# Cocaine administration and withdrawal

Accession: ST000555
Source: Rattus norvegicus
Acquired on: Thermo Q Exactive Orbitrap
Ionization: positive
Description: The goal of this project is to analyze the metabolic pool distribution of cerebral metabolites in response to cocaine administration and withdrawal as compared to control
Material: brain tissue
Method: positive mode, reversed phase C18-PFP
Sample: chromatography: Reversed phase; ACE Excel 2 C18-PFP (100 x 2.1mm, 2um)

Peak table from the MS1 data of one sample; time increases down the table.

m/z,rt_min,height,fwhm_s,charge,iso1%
121.2,3.66,3.3e4,9,-,-
176.1,3.66,3.3e4,13,-,-
834.8,3.67,5.6e4,3,-,-
938.6,3.67,4.1e4,3,-,-
540.4,3.67,4.3e4,3,-,-
835.2,3.67,3.6e4,4,-,-
382.0,3.68,5.1e4,2,-,-
721.7,3.69,3.8e4,2,-,-
820.1,3.69,7.3e4,2,-,-
168.0,3.70,1.4e5,2,-,-
416.1,3.70,1.0e5,2,-,-
902.2,3.70,9.1e4,5,1,59
409.1,3.70,4.9e4,2,-,-
819.8,3.70,4.3e4,2,-,-
429.9,3.71,1.3e5,1,1,30
394.7,3.71,1.2e5,3,-,-
400.1,3.71,8.2e4,2,-,-
359.2,3.71,8.1e4,2,-,-
417.0,3.71,5.4e4,2,1,25
828.4,3.71,4.8e4,2,1,56
411.0,3.71,4.6e4,2,-,-
555.7,3.71,4.5e4,2,-,-
395.3,3.71,4.5e4,4,-,-
402.0,3.71,4.3e4,3,-,-
408.1,3.71,4.2e4,2,-,-
190.1,3.71,4.0e4,3,-,-
392.3,3.71,3.9e4,4,-,-
321.0,3.71,3.9e4,2,-,-
476.8,3.71,3.2e4,2,-,-
318.1,3.71,3.2e4,2,-,-
327.1,3.71,3.1e4,3,-,-
410.0,3.71,3.1e4,2,-,-
364.3,3.71,2.9e4,2,-,-
557.8,3.71,2.9e4,2,-,-
813.9,3.71,2.9e4,2,-,-
556.8,3.71,2.9e4,2,-,-
166.3,3.71,1.4e5,3,-,-
183.0,3.71,1.3e5,3,-,-
407.0,3.71,9.3e4,2,-,-
363.2,3.71,5.9e4,2,-,-
406.2,3.71,5.4e4,2,-,-
318.5,3.71,5.0e4,4,-,-
828.6,3.71,4.1e4,4,1,66
290.0,3.71,3.9e4,3,-,-
475.7,3.71,3.8e4,2,-,-
787.5,3.71,3.6e4,2,1,49
320.4,3.71,3.3e4,3,-,-
361.2,3.72,9.9e4,3,-,-
415.0,3.72,7.5e4,2,-,-
345.3,3.72,6.8e4,2,-,-
805.4,3.72,4.5e4,2,1,80
297.2,3.72,4.3e4,2,-,-
346.2,3.72,3.5e4,3,-,-
256.1,3.72,3.2e4,4,-,-
330.1,3.72,2.9e4,6,-,-
426.0,3.72,2.9e4,2,-,-
376.1,3.73,9.8e4,2,-,-
379.0,3.73,8.3e4,2,1,33
360.2,3.73,6.6e4,3,-,-
562.4,3.73,6.0e4,3,-,-
362.2,3.73,4.6e4,3,-,-
563.1,3.73,3.8e4,1,-,-
382.3,3.73,3.1e4,2,-,-
95.3,3.73,5.2e4,5,-,-
383.3,3.73,4.0e4,3,-,-
276.2,3.74,5.6e4,2,-,-
331.2,3.74,3.2e4,9,-,-
375.1,3.75,5.5e4,4,-,-
954.6,3.75,4.6e4,4,-,-
254.0,3.75,3.1e4,2,-,-
915.6,3.75,3.0e4,6,-,-
661.0,3.75,4.0e4,2,-,-
392.2,3.75,3.5e4,3,-,-
924.0,3.75,3.3e4,7,-,-
584.5,3.76,9.2e4,3,-,-
874.4,3.76,9.2e4,3,-,-
438.4,3.76,8.4e4,2,-,-
103.2,3.76,6.9e4,128,-,-
504.4,3.76,5.1e4,2,1,32
218.1,3.76,5.1e4,4,-,-
831.8,3.76,4.9e4,2,-,-
125.2,3.76,3.4e4,72,-,-
436.8,3.77,8.7e4,2,-,-
313.1,3.77,6.1e4,3,-,-
428.2,3.77,4.1e4,2,1,34
749.4,3.77,4.1e4,4,-,-
447.8,3.77,3.9e4,3,-,-
206.8,3.77,3.2e4,4,-,-
314.2,3.77,3.1e4,2,-,-
446.1,3.77,1.4e5,2,-,-
881.7,3.77,1.1e5,3,1,43
437.5,3.77,5.2e4,2,-,-
872.3,3.77,4.4e4,2,-,-
873.5,3.77,4.2e4,6,-,-
880.9,3.77,3.1e4,3,-,-
934.3,3.77,3.1e4,5,-,-
95.6,3.78,6.7e4,3,-,-
903.9,3.78,5.0e4,3,1,71
275.3,3.78,3.9e4,3,-,-
990.4,3.78,3.8e4,2,1,35
896.8,3.79,1.1e5,3,-,-
893.2,3.79,8.2e4,3,1,90
891.8,3.79,5.1e4,2,-,-
908.5,3.79,3.8e4,2,-,-
954.3,3.79,3.7e4,2,-,-
935.3,3.79,3.1e4,6,-,-
953.4,3.79,3.1e4,2,-,-
341.0,3.79,1.3e5,2,1,26
898.9,3.79,1.3e5,4,-,-
889.1,3.79,9.1e4,2,1,75
900.2,3.79,8.2e4,2,-,-
889.6,3.79,7.4e4,4,1,49
884.9,3.79,6.6e4,2,-,-
893.7,3.79,6.0e4,4,-,-
902.1,3.79,4.4e4,5,-,-
905.2,3.79,3.2e4,3,1,77
230.1,3.79,3.0e4,4,-,-
265.2,3.79,3.0e4,2,-,-
910.2,3.79,2.9e4,3,-,-
897.5,3.80,1.3e5,2,1,38
879.3,3.80,8.6e4,2,1,29
900.8,3.80,5.4e4,2,-,-
193.2,3.80,4.9e4,3,-,-
836.8,3.80,4.4e4,2,-,-
832.8,3.80,4.2e4,3,-,-
943.4,3.80,3.6e4,3,-,-
314.5,3.80,3.3e4,3,-,-
926.6,3.80,3.3e4,3,-,-
340.3,3.80,2.9e4,4,-,-
228.1,3.81,9.3e4,2,-,-
460.4,3.81,7.1e4,2,-,-
211.1,3.81,5.3e4,3,-,-
227.4,3.81,4.9e4,3,-,-
837.8,3.81,4.2e4,2,1,48
845.9,3.81,4.0e4,2,1,57
843.8,3.81,4.0e4,2,-,-
871.7,3.81,3.6e4,4,-,-
209.2,3.81,3.4e4,2,-,-
901.2,3.82,4.1e4,4,-,-
468.0,3.82,1.2e5,2,-,-
458.9,3.82,1.2e5,2,-,-
874.8,3.82,5.2e4,3,-,-
874.0,3.82,4.7e4,3,-,-
315.1,3.82,4.3e4,5,-,-
316.3,3.82,4.1e4,3,-,-
450.2,3.82,3.9e4,3,1,48
470.0,3.82,3.8e4,3,-,-
755.8,3.82,3.2e4,2,1,45
317.2,3.83,6.5e4,2,-,-
872.6,3.83,5.2e4,3,-,-
930.5,3.83,4.3e4,2,-,-
351.1,3.83,4.2e4,2,-,-
862.9,3.83,4.0e4,3,-,-
864.3,3.83,3.9e4,4,-,-
959.0,3.83,3.3e4,4,-,-
871.4,3.83,3.0e4,6,-,-
333.2,3.84,6.5e4,2,-,-
929.8,3.84,4.0e4,5,-,-
744.7,3.84,3.8e4,1,-,-
869.6,3.84,2.9e4,4,-,-
455.4,3.84,1.3e5,2,1,26
206.1,3.84,1.2e5,2,-,-
857.6,3.84,8.2e4,2,1,78
714.7,3.84,8.1e4,3,-,-
189.1,3.84,6.5e4,2,-,-
952.9,3.84,4.5e4,2,-,-
496.2,3.84,3.2e4,4,-,-
332.4,3.84,3.1e4,1,-,-
157.2,3.85,3.0e4,9,-,-
628.3,3.86,8.1e4,4,1,39
374.3,3.86,4.8e4,2,-,-
482.2,3.86,4.8e4,3,-,-
985.4,3.86,3.0e4,3,-,-
731.6,3.86,2.9e4,3,-,-
626.0,3.86,1.3e5,2,-,-
352.1,3.86,1.2e5,2,1,21
334.2,3.86,1.2e5,2,-,-
324.3,3.86,1.1e5,2,-,-
627.1,3.86,1.0e5,2,-,-
480.8,3.86,1.0e5,2,-,-
619.9,3.86,8.8e4,3,-,-
634.9,3.86,7.3e4,2,1,41
472.3,3.86,6.9e4,2,-,-
402.1,3.86,6.8e4,2,-,-
716.5,3.86,5.2e4,2,1,60
404.1,3.86,5.0e4,2,-,-
652.5,3.86,4.7e4,2,1,46
916.9,3.86,4.5e4,1,-,-
657.0,3.86,4.4e4,2,-,-
411.2,3.86,4.4e4,2,-,-
134.2,3.86,4.2e4,2,-,-
927.0,3.86,4.2e4,4,1,72
621.9,3.86,4.1e4,1,-,-
919.6,3.86,3.5e4,4,-,-
655.7,3.86,3.5e4,3,-,-
921.4,3.86,3.3e4,8,-,-
953.7,3.86,3.3e4,4,-,-
405.1,3.86,3.0e4,4,-,-
401.1,3.87,6.4e4,1,-,-
325.3,3.87,6.0e4,2,-,-
410.2,3.87,5.7e4,2,-,-
965.9,3.87,5.2e4,3,-,-
497.0,3.87,5.0e4,3,-,-
624.1,3.87,4.6e4,2,-,-
391.1,3.87,4.2e4,3,-,-
412.2,3.87,4.0e4,2,-,-
179.4,3.87,3.7e4,4,-,-
403.1,3.87,3.5e4,2,-,-
414.3,3.87,3.2e4,2,-,-
386.2,3.87,3.1e4,3,-,-
951.3,3.87,3.0e4,3,-,-
362.2,3.87,3.0e4,2,-,-
849.9,3.88,1.4e5,2,-,-
725.0,3.88,6.6e4,3,-,-
335.2,3.88,5.4e4,3,-,-
740.2,3.88,5.3e4,3,1,48
861.1,3.88,4.2e4,2,-,-
930.9,3.88,3.9e4,2,1,68
413.2,3.88,3.3e4,2,-,-
408.0,3.88,3.1e4,4,-,-
925.0,3.88,3.0e4,8,-,-
735.5,3.88,3.0e4,5,1,64
980.8,3.88,5.0e4,2,-,-
194.4,3.88,4.2e4,2,-,-
650.6,3.88,4.2e4,4,-,-
567.4,3.88,4.1e4,3,-,-
222.0,3.89,7.3e4,3,-,-
190.1,3.89,6.1e4,3,-,-
740.7,3.89,3.9e4,2,-,-
922.1,3.89,3.3e4,3,-,-
929.4,3.89,3.1e4,3,-,-
164.1,3.90,5.7e4,11,-,-
129.2,3.90,5.7e4,8,-,-
502.9,3.91,8.4e4,3,1,23
832.5,3.91,6.2e4,4,1,79
504.4,3.91,4.7e4,2,-,-
495.0,3.91,3.4e4,2,-,-
854.6,3.91,3.0e4,6,-,-
306.2,3.91,1.4e5,2,1,16
224.1,3.91,4.8e4,3,-,-
494.2,3.91,3.7e4,3,-,-
672.4,3.91,3.3e4,6,-,-
454.7,3.91,3.2e4,4,-,-
284.1,3.91,3.0e4,3,-,-
832.8,3.92,1.2e5,3,-,-
848.6,3.92,1.2e5,3,-,-
838.9,3.92,7.2e4,4,-,-
847.7,3.92,5.2e4,3,-,-
851.8,3.92,5.0e4,4,-,-
843.8,3.92,4.8e4,5,-,-
191.2,3.92,4.0e4,6,-,-
274.2,3.92,3.8e4,3,-,-
294.2,3.93,8.5e4,2,-,-
846.1,3.93,6.8e4,3,1,64
976.5,3.93,6.7e4,3,1,70
159.2,3.93,6.2e4,3,-,-
942.6,3.93,4.1e4,4,-,-
292.9,3.93,1.4e5,2,-,-
147.0,3.93,9.4e4,8,-,-
816.4,3.93,5.9e4,3,-,-
902.4,3.93,4.7e4,5,-,-
975.4,3.93,3.7e4,5,-,-
869.0,3.93,3.6e4,2,1,79
179.2,3.93,3.4e4,6,-,-
797.3,3.93,3.4e4,5,-,-
984.3,3.93,3.2e4,2,1,85
964.2,3.93,3.2e4,4,-,-
971.8,3.93,3.0e4,3,-,-
295.2,3.93,2.9e4,3,-,-
972.6,3.94,9.5e4,3,-,-
526.3,3.94,6.7e4,2,1,30
997.0,3.94,6.6e4,2,1,53
795.3,3.94,6.2e4,3,-,-
882.1,3.94,5.4e4,2,-,-
810.6,3.94,5.4e4,4,1,56
966.6,3.94,5.1e4,4,-,-
798.2,3.94,4.9e4,2,-,-
909.7,3.94,4.4e4,2,-,-
978.2,3.94,3.4e4,7,-,-
276.1,3.94,3.3e4,3,-,-
897.8,3.94,3.2e4,6,1,84
694.6,3.94,3.2e4,3,-,-
469.1,3.94,3.0e4,5,-,-
866.0,3.94,3.0e4,6,-,-
948.9,3.94,2.9e4,10,-,-
963.6,3.95,9.3e4,3,-,-
965.1,3.95,9.2e4,3,-,-
900.3,3.95,7.0e4,3,1,72
318.2,3.95,6.0e4,2,1,36
910.6,3.95,4.3e4,2,-,-
317.2,3.95,4.1e4,3,-,-
855.7,3.95,4.1e4,4,-,-
970.4,3.95,4.0e4,4,-,-
516.3,3.95,4.0e4,4,1,30
974.3,3.95,3.6e4,3,-,-
289.3,3.95,3.6e4,3,-,-
969.2,3.95,3.5e4,4,-,-
789.4,3.95,3.4e4,3,-,-
808.5,3.95,3.4e4,3,-,-
906.1,3.95,3.4e4,4,-,-
750.0,3.95,3.1e4,1,1,69
822.1,3.95,3.0e4,4,-,-
902.9,3.96,7.8e4,3,1,44
891.0,3.96,5.6e4,3,-,-
840.9,3.96,5.2e4,3,1,77
856.2,3.96,4.4e4,4,-,-
642.1,3.96,3.5e4,4,-,-
812.0,3.96,3.5e4,3,-,-
821.1,3.96,3.3e4,3,-,-
912.8,3.96,3.1e4,6,-,-
896.4,3.96,2.9e4,4,-,-
887.0,3.96,1.1e5,3,1,40
203.1,3.96,6.5e4,3,-,-
305.2,3.96,5.2e4,2,-,-
900.6,3.96,5.2e4,4,-,-
901.9,3.96,5.1e4,4,-,-
895.8,3.96,4.5e4,4,1,88
844.7,3.96,4.5e4,6,-,-
892.4,3.96,4.5e4,3,-,-
839.9,3.96,3.7e4,4,-,-
944.2,3.96,3.6e4,3,-,-
288.2,3.96,3.0e4,8,-,-
111.2,3.96,2.9e4,3,-,-
836.2,3.97,9.5e4,3,1,52
898.2,3.97,6.4e4,3,-,-
841.7,3.97,5.3e4,3,-,-
893.1,3.97,4.3e4,5,-,-
785.7,3.97,3.5e4,4,-,-
904.7,3.97,3.0e4,3,-,-
853.3,3.98,5.2e4,3,-,-
835.5,3.98,4.4e4,3,-,-
483.6,3.98,3.4e4,6,-,-
258.1,3.98,3.4e4,3,-,-
830.6,3.98,5.1e4,3,-,-
242.0,3.98,4.6e4,3,-,-
538.3,3.98,4.3e4,2,-,-
548.3,3.98,3.7e4,2,-,-
547.0,3.99,5.4e4,3,-,-
299.3,4.00,3.3e4,2,-,-
294.2,4.00,3.1e4,3,-,-
298.3,4.01,4.9e4,3,-,-
867.8,4.01,3.0e4,7,-,-
773.7,4.02,5.9e4,4,-,-
786.0,4.02,4.7e4,3,-,-
374.2,4.02,3.9e4,3,1,32
498.3,4.02,2.9e4,5,-,-
774.0,4.03,1.4e5,3,1,38
768.3,4.03,1.3e5,2,1,21
391.1,4.03,8.5e4,2,-,-
775.9,4.03,7.0e4,2,1,30
786.7,4.03,4.4e4,3,1,57
428.4,4.03,3.8e4,4,1,44
794.2,4.03,3.8e4,3,1,63
932.4,4.03,3.4e4,2,-,-
813.2,4.03,3.2e4,2,-,-
789.2,4.03,5.8e4,5,1,58
966.9,4.03,3.7e4,4,-,-
936.8,4.03,3.3e4,6,-,-
803.0,4.04,4.7e4,4,-,-
972.5,4.04,3.4e4,4,-,-
951.9,4.05,1.1e5,2,1,52
788.9,4.05,5.6e4,2,-,-
870.1,4.05,5.3e4,3,1,41
969.6,4.05,4.3e4,2,-,-
964.8,4.05,3.6e4,3,-,-
906.8,4.05,3.5e4,3,-,-
905.1,4.05,3.0e4,3,-,-
957.4,4.06,1.4e5,3,-,-
405.7,4.06,1.3e5,3,-,-
863.1,4.06,5.2e4,2,-,-
959.4,4.06,5.1e4,3,1,46
908.3,4.06,4.5e4,3,-,-
216.2,4.06,4.0e4,11,-,-
209.1,4.06,4.0e4,26,-,-
876.5,4.06,5.5e4,3,1,65
363.1,4.06,3.8e4,2,-,-
206.9,4.06,3.6e4,7,-,-
940.6,4.06,3.3e4,4,-,-
407.3,4.06,3.3e4,3,-,-
932.1,4.06,3.2e4,3,-,-
328.3,4.06,3.2e4,3,-,-
241.2,4.06,3.2e4,2,-,-
916.6,4.07,6.9e4,3,1,57
815.8,4.07,4.5e4,2,1,62
875.6,4.07,3.8e4,5,-,-
764.4,4.07,3.5e4,3,-,-
129.2,4.08,7.1e4,3,-,-
300.3,4.08,4.7e4,3,-,-
301.3,4.08,4.2e4,5,-,-
907.4,4.08,3.3e4,3,-,-
170.2,4.09,5.5e4,3,-,-
612.9,4.09,5.0e4,2,-,-
614.5,4.09,4.0e4,3,-,-
302.1,4.09,3.4e4,3,-,-
194.3,4.10,8.1e4,4,-,-
156.1,4.10,4.9e4,2,-,-
326.0,4.10,4.7e4,4,-,-
331.2,4.10,3.2e4,6,-,-
861.3,4.11,4.7e4,1,-,-
851.2,4.11,3.8e4,6,-,-
